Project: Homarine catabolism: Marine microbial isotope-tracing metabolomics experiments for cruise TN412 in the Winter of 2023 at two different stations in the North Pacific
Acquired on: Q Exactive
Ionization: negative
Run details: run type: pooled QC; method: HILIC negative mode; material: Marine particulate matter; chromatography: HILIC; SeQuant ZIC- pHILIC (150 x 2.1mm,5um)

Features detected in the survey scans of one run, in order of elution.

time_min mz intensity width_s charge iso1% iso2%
17.71 183.067 1.0e5 23 - - -
17.71 115.029 9.5e4 23 - - -
17.71 200.094 9.2e4 15 - - -
17.71 200.057 7.9e4 30 - - -
17.71 94.040 7.6e4 13 - - -
17.71 176.046 7.5e4 20 - - -
17.71 154.061 6.7e4 6 - - -
17.71 119.035 6.3e4 30 - - -
17.71 198.956 5.4e4 61 - - -
17.71 100.003 5.2e4 17 - - -
17.71 215.069 4.6e4 22 - - -
17.72 107.024 5.3e5 21 - - -
17.72 123.055 4.8e5 25 - - -
17.72 110.035 4.5e5 17 - - -
17.72 124.051 4.5e5 25 - - -
17.72 108.019 4.3e5 14 - - -
17.72 147.067 4.2e5 25 - - -
17.72 65.997 4.1e5 14 - - -
17.72 121.040 3.6e5 26 - - -
17.72 186.078 3.1e5 18 - - -
17.72 138.066 3.1e5 14 - - -
17.72 149.046 2.8e5 25 - - -
17.72 98.024 2.7e5 32 - - -
17.72 134.071 2.3e5 13 - - -
17.72 116.024 2.3e5 25 - - -
17.72 137.035 2.3e5 18 - - -
17.72 172.062 2.3e5 24 - - -
17.72 108.056 1.9e5 25 - - -
17.72 173.046 1.8e5 18 - - -
17.72 96.056 1.8e5 25 - - -
17.72 117.020 1.7e5 13 - - -
17.72 94.029 1.6e5 13 - - -
17.72 160.062 1.6e5 6 - - -
17.72 138.030 1.5e5 15 - - -
17.72 190.073 1.5e5 25 - - -
17.72 119.060 1.5e5 24 - - -
17.72 113.035 1.5e5 18 - - -
17.72 139.050 1.4e5 13 - - -
17.72 79.029 1.4e5 14 - - -
17.72 140.046 1.4e5 13 - - -
17.72 114.933 1.2e5 6 - - -
17.72 174.078 1.2e5 12 - - -
17.72 127.050 1.2e5 18 - - -
17.72 150.030 1.2e5 14 - - -
17.72 135.067 1.2e5 22 - - -
17.72 210.078 1.1e5 30 - - -
17.72 151.050 1.1e5 6 - - -
17.72 84.008 9.8e4 24 - - -
17.72 151.062 9.8e4 14 - - -
17.72 112.039 9.4e4 31 - - -
17.72 203.093 9.2e4 14 - - -
17.72 179.057 9.0e4 14 - - -
17.72 110.024 8.7e4 25 - - -
17.72 73.016 8.3e4 18 - - -
17.72 95.060 8.2e4 19 - - -
17.72 135.019 7.5e4 19 - - -
17.72 126.030 6.9e4 30 - - -
17.72 155.035 6.9e4 21 - - -
17.72 199.073 6.8e4 10 - - -
17.72 146.046 6.1e4 23 - - -
17.72 242.105 6.0e4 6 - - -
17.72 162.030 5.9e4 30 - - -
17.72 149.035 5.8e4 15 - - -
17.72 232.084 5.7e4 19 - - -
17.72 229.084 5.6e4 16 - - -
17.72 182.056 5.6e4 17 - - -
17.72 168.041 5.5e4 8 - - -
17.72 129.045 5.5e4 13 - - -
17.72 215.093 5.1e4 14 - - -
17.72 152.082 4.9e4 15 - - -
17.72 239.105 4.7e4 26 - - -
17.74 118.040 5.2e5 26 - - -
17.74 93.008 4.1e5 24 - - -
17.74 177.078 2.6e5 18 - - -
17.74 144.056 2.0e5 25 - - -
17.74 115.075 1.7e5 167 - - -
17.74 184.062 1.2e5 28 - - -
17.74 185.083 1.2e5 19 - - -
17.74 174.067 1.1e5 29 - - -
17.74 164.082 1.1e5 26 - - -
17.74 193.073 1.0e5 27 - - -
17.74 147.030 9.8e4 31 - - -
17.74 310.898 9.0e4 4 - - -
17.74 176.057 8.4e4 8 - - -
17.74 143.035 7.9e4 27 - - -
17.74 225.089 7.9e4 25 - - -
17.74 84.044 6.7e4 15 - - -
17.74 221.937 6.6e4 19 - - -
17.74 128.034 6.3e4 12 - - -
17.74 112.051 5.7e4 11 - - -
17.74 155.045 5.1e4 15 - - -
17.74 170.047 4.5e4 24 - - -
17.75 117.928 3.5e5 12 - - -
17.75 162.066 3.3e5 34 - - -
17.75 134.981 3.2e5 162 - - -
17.75 99.925 1.4e5 10 - - -
17.75 92.049 1.2e5 77 - - -
17.75 192.077 6.0e4 26 - - -
17.75 129.030 5.4e4 9 - - -
17.75 219.088 4.6e4 14 - - -
17.75 220.938 4.5e4 7 - - -
17.75 172.070 4.5e4 24 - - -
17.77 194.905 1.6e5 11 - - -
17.77 114.933 1.5e5 8 - - -
17.77 118.926 8.2e4 13 - - -
17.78 87.008 1.0e5 15 - - -
17.78 241.084 7.1e4 27 - - -
17.78 123.030 7.0e4 26 - - -
17.78 97.003 6.6e4 18 - - -
17.78 199.062 6.4e4 19 - - -
17.78 131.043 6.3e4 10 - - -
17.78 122.071 5.1e4 36 - - -
17.78 123.067 5.0e4 8 - - -
17.80 76.987 4.0e5 5 - - -
17.80 94.029 2.0e5 12 - - -
17.80 146.071 2.0e5 22 - - -
17.80 96.008 1.5e5 24 - - -
17.80 114.019 1.5e5 18 - - -
17.80 161.082 1.3e5 30 - - -
17.80 191.093 1.0e5 16 - - -
17.80 178.062 1.0e5 30 - - -
17.80 72.008 9.0e4 19 - - -
17.80 115.050 7.5e4 10 - - -
17.80 72.992 7.4e4 25 - - -
17.80 172.051 7.2e4 20 - - -
17.80 218.068 5.2e4 30 - - -
17.83 74.024 2.1e5 16 - - -
17.83 177.041 7.7e4 33 - - -
17.83 165.041 6.4e4 17 - - -
17.83 85.040 6.1e4 30 - - -
17.83 116.034 5.7e4 21 - - -
17.83 93.028 4.9e4 9 - - -
17.83 157.011 4.9e4 14 - - -
17.84 61.001 3.9e5 41 - - -
17.84 242.933 6.4e4 29 - - -
17.84 80.916 5.3e4 29 - - -
17.86 61.115 1.9e5 42 - - -
17.86 201.078 1.3e5 31 - - -
17.86 196.062 8.1e4 33 - - -
17.86 103.029 5.5e4 22 - - -
17.86 212.132 4.9e4 257 - - -
17.89 90.970 4.8e5 46 - - -
17.89 188.094 6.1e4 15 - - -
17.90 255.923 7.2e4 49 - - -
17.92 143.107 1.2e5 88 - - -
17.92 193.973 7.8e4 52 - - -
17.92 221.943 4.9e4 6 - - -
17.92 129.055 4.7e4 50 - - -
17.92 95.979 4.6e4 45 - - -
17.94 76.990 4.9e5 30 - - -
17.94 190.974 4.5e5 467 - - -
17.94 214.080 1.5e5 29 - - -
17.94 311.398 8.2e4 26 - - -
17.95 117.019 8.7e4 6 - - -
17.95 61.027 7.5e4 24 - - -
18.00 91.021 1.4e5 176 - - -
18.04 136.051 5.3e5 4 - - -
18.04 110.035 2.9e5 4 - - -
18.04 66.008 2.9e5 6 - - -
18.04 150.066 2.8e5 4 - - -
18.04 107.024 2.8e5 4 - - -
18.04 93.008 2.4e5 4 - - -
18.04 108.019 1.9e5 5 - - -
18.04 187.062 1.3e5 6 - - -
18.04 125.035 1.3e5 5 - - -
18.04 140.046 1.0e5 9 - - -
18.04 111.019 9.8e4 4 - - -
18.06 94.979 5.2e5 8 - - -
18.06 78.918 5.2e4 15 - - -
18.11 61.017 9.5e4 21 - - -
18.12 61.017 2.2e5 5 - - -
18.12 171.067 1.5e5 6 - - -
18.12 107.024 1.4e5 8 - - -
18.12 152.046 5.3e4 7 - - -
18.12 256.922 5.2e4 22 - - -
18.12 135.055 4.9e4 7 - - -
18.12 104.024 4.9e4 7 - - -
18.12 202.073 4.6e4 5 - - -
18.15 145.051 2.1e5 6 - - -
18.15 61.002 9.6e4 7 - - -
18.15 166.061 5.6e4 7 - - -
18.17 110.035 1.5e5 8 - - -
18.17 100.984 8.0e4 21 - - -
18.18 69.008 7.2e4 7 - - -
18.18 84.019 5.3e4 7 - - -
18.20 61.036 6.9e4 12 - - -
18.26 311.897 8.9e4 21 - - -
18.31 61.027 6.3e4 29 - - -
18.34 263.912 4.9e4 17 - - -
18.35 253.924 7.0e4 12 - - -
18.42 107.035 3.0e5 6 - - -
18.42 121.040 6.6e4 6 - - -
18.46 61.001 2.3e5 7 - - -
18.48 109.941 5.6e4 53 - - -
18.48 110.035 5.6e4 16 - - -
18.48 208.949 4.5e4 15 - - -
18.49 138.019 5.1e4 37 - - -
18.49 221.439 4.8e4 11 - - -
18.52 137.940 2.0e5 60 - - -
18.54 134.981 2.7e5 48 - - -
18.54 184.937 6.6e4 35 - - -
18.56 132.056 2.0e5 6 - - -
18.56 121.051 1.0e5 6 - - -
18.56 131.035 1.0e5 9 - - -
18.56 130.040 9.6e4 6 - - -
18.56 175.062 6.5e4 10 - - -
18.57 148.051 1.0e5 4 - - -
18.57 157.051 6.5e4 10 - - -
18.59 61.004 5.2e4 9 - - -
18.60 61.001 1.8e5 6 - - -
18.60 61.017 8.2e4 16 - - -
18.62 135.944 5.0e5 62 - - -
18.63 61.996 3.7e5 17 - - -
18.65 90.970 5.2e5 23 - - -
18.65 61.017 1.6e5 19 - - -
18.66 61.036 7.2e4 20 - - -
18.71 61.027 5.7e4 21 - - -
18.74 61.001 3.5e5 32 - - -
18.77 61.005 5.3e4 25 - - -
18.83 107.035 2.5e5 7 - - -
18.83 132.056 2.0e5 6 - - -
18.83 120.056 1.1e5 5 - - -
18.83 130.040 9.2e4 5 - - -
18.83 131.035 8.5e4 7 - - -
18.83 163.062 7.2e4 9 - - -
18.83 171.067 6.9e4 6 - - -
18.83 61.027 5.9e4 9 - - -
18.83 254.924 5.1e4 4 - - -
18.83 187.958 5.0e4 20 - - -
18.86 145.051 9.0e4 7 - - -
18.86 310.898 6.9e4 23 - - -
18.86 263.912 6.1e4 17 - - -
18.86 122.035 5.8e4 9 - - -
18.86 220.938 5.7e4 72 - - -
18.86 256.922 5.2e4 27 - - -
18.90 348.881 4.7e4 11 - - -
18.91 221.439 4.7e4 25 - - -
18.91 97.040 4.7e4 18 - - -
18.93 71.013 5.2e4 51 - - -
19.07 92.049 1.3e5 31 - - -
19.07 61.027 7.2e4 26 - - -
19.08 61.001 2.9e5 10 - - -
19.08 115.075 1.4e5 12 - - -
19.08 226.917 4.7e4 12 - - -
19.13 121.051 7.3e4 18 - - -
19.13 157.011 4.7e4 95 - - -
19.14 214.081 1.6e5 16 - - -
19.14 61.017 1.4e5 7 - - -
19.14 196.922 5.9e4 16 - - -
19.14 99.925 5.3e4 48 - - -
19.16 109.040 3.8e5 6 - - -
19.16 65.013 2.2e5 6 - - -
19.16 68.013 1.9e5 5 - - -
19.16 92.024 1.7e5 7 - - -
19.16 78.958 1.7e5 12 - - -
19.16 82.040 1.6e5 10 - - -
19.16 136.051 1.0e5 9 - - -
19.16 81.045 1.0e5 7 - - -
19.16 145.051 9.2e4 19 - - -
19.16 260.861 8.4e4 12 - - -
19.16 122.035 8.2e4 10 - - -
19.16 93.008 6.6e4 12 - - -
19.16 90.009 5.0e4 19 - - -
19.17 158.925 5.0e5 12 - - -
19.17 61.017 3.0e5 5 - - -
19.17 138.931 2.2e5 12 - - -
19.17 148.112 5.7e4 22 - - -
19.17 278.872 4.7e4 10 - - -
19.19 318.852 7.1e4 14 - - -
19.19 225.918 6.9e4 11 - - -
19.19 212.017 4.5e4 182 - - -
19.21 167.927 6.8e4 17 - - -
19.22 194.905 5.6e4 27 - - -
19.25 187.958 6.5e4 13 - - -
19.28 91.029 2.1e5 5 - - -
19.28 107.035 2.0e5 5 - - -
19.28 214.081 1.6e5 88 - - -
19.28 132.056 1.4e5 13 - - -
19.30 68.013 1.5e5 4 - - -
19.30 82.029 1.1e5 7 - - -
19.30 81.045 1.0e5 8 - - -
19.31 61.996 3.9e5 24 - - -
19.31 61.027 5.4e4 16 - - -
19.34 61.017 2.0e5 7 - - -
19.34 129.055 6.7e4 39 - - -
19.36 92.024 1.6e5 4 - - -
19.36 148.051 1.1e5 24 - - -
19.36 143.107 1.0e5 32 - - -
19.36 163.062 8.3e4 11 - - -
19.36 97.040 5.5e4 11 - - -
19.36 133.051 4.9e4 11 - - -
19.39 130.040 6.2e4 19 - - -
19.48 150.066 4.6e4 8 - - -
19.50 61.027 6.6e4 42 - - -
19.58 61.005 5.5e4 7 - - -
19.58 71.013 4.6e4 21 - - -
19.59 107.035 1.4e5 5 - - -
19.59 61.036 7.6e4 21 - - -
19.62 135.982 4.5e4 62 - - -
19.64 115.075 1.5e5 28 - - -
19.65 187.958 5.6e4 21 - - -
19.67 221.439 4.7e4 58 - - -
19.70 61.001 2.8e5 9 - - -
19.70 256.424 5.1e4 62 - - -
19.81 300.924 5.0e4 18 - - -
19.86 311.897 8.5e4 59 - - -
19.87 254.425 4.5e4 14 - - -
19.89 109.040 2.6e5 6 - - -
19.89 107.035 1.6e5 4 - - -
19.89 92.024 1.0e5 6 - - -
19.89 107.024 5.5e4 11 - - -
19.89 93.008 5.2e4 20 - - -
19.89 145.051 5.1e4 15 - - -
19.93 221.937 4.7e4 36 - - -
19.95 256.922 6.1e4 26 - - -
19.95 158.963 4.9e4 25 - - -
20.03 61.017 1.7e5 10 - - -
20.04 134.981 2.9e5 126 - - -
20.04 91.021 1.4e5 64 - - -
20.04 121.028 1.1e5 96 - - -
20.04 207.948 4.5e4 67 - - -
20.06 61.017 2.6e5 15 - - -
20.07 121.051 6.1e4 7 - - -
20.07 242.933 5.0e4 46 - - -
20.07 120.056 4.7e4 10 - - -
20.12 116.927 4.0e5 32 - - -
20.12 300.924 6.9e4 6 - - -
20.15 90.970 5.3e5 84 - - -
20.15 146.024 4.6e4 42 - - -
20.17 61.002 1.9e5 7 - - -
20.17 221.445 4.5e4 29 - - -
20.18 254.425 4.6e4 8 - - -
20.21 61.027 6.5e4 33 - - -
20.23 106.040 4.4e5 4 - - -
20.26 61.004 5.6e4 39 - - -
20.29 61.017 1.2e5 11 - - -
20.30 221.943 4.9e4 42 - - -
20.35 61.996 3.6e5 57 - - -
20.41 94.979 4.4e5 21 - - -
20.43 255.923 6.6e4 19 - - -
20.43 253.924 4.7e4 15 - - -
20.44 193.973 4.8e4 38 - - -
20.48 61.004 5.6e4 14 - - -
20.51 184.937 8.1e4 118 - - -
20.54 94.992 2.3e5 135 - - -
20.54 61.027 6.0e4 33 - - -
20.57 220.938 7.0e4 20 - - -
20.58 116.927 3.9e5 112 - - -
20.60 90.970 5.2e5 56 - - -
20.60 254.924 5.5e4 52 - - -
20.61 137.940 2.0e5 47 - - -
20.65 312.397 8.0e4 31 - - -
20.66 61.017 1.2e5 9 - - -
20.74 191.975 2.1e5 371 - - -
20.74 137.035 1.5e5 5 - - -
20.74 139.937 4.6e4 11 - - -
20.77 172.976 1.0e5 137 - - -
20.77 61.004 9.3e4 22 - - -
20.78 131.035 5.2e5 6 - - -
20.80 211.073 7.8e4 86 - - -
20.80 221.445 4.7e4 10 - - -
20.82 202.073 3.0e5 67 - - -
20.82 93.033 2.6e5 49 - - -
20.82 120.019 2.3e5 10 - - -
20.82 137.046 1.5e5 6 - - -
20.82 121.028 1.3e5 5 - - -
20.82 148.062 1.0e5 30 - - -
20.82 220.084 1.0e5 6 - - -
20.82 112.051 8.2e4 48 - - -
20.82 108.044 8.1e4 12 - - -
20.82 119.048 7.6e4 16 - - -
20.82 109.003 6.8e4 28 - - -
20.82 215.093 6.1e4 13 - - -
20.82 182.047 5.0e4 13 - - -
20.82 151.039 4.6e4 45 - - -
20.83 94.979 4.2e5 184 - - -
20.83 137.940 1.9e5 13 - - -
20.83 92.032 1.4e5 17 - - -
20.83 136.014 7.1e4 49 - - -
20.83 239.105 6.1e4 11 - - -
20.83 83.993 5.8e4 8 - - -
20.83 138.019 5.4e4 31 - - -
20.85 210.059 1.4e5 112 - - -
20.85 216.052 5.1e4 7 - - -
20.85 107.060 4.7e4 9 - - -
20.86 96.044 6.9e4 26 - - -
20.88 114.019 2.2e5 16 - - -
20.88 104.024 2.0e5 21 - - -
20.88 123.030 8.5e4 14 - - -
20.88 188.046 4.6e4 6 - - -
20.92 123.067 6.8e4 23 - - -
20.94 149.082 5.2e4 11 - - -
20.97 121.028 8.7e4 10 - - -
20.97 146.046 7.7e4 29 - - -
20.97 124.039 4.7e4 10 - - -
20.99 213.073 1.6e5 10 - - -
20.99 214.081 1.4e5 23 - - -
20.99 164.065 9.2e4 67 - - -
20.99 119.035 8.7e4 23 - - -
20.99 128.034 7.6e4 7 - - -
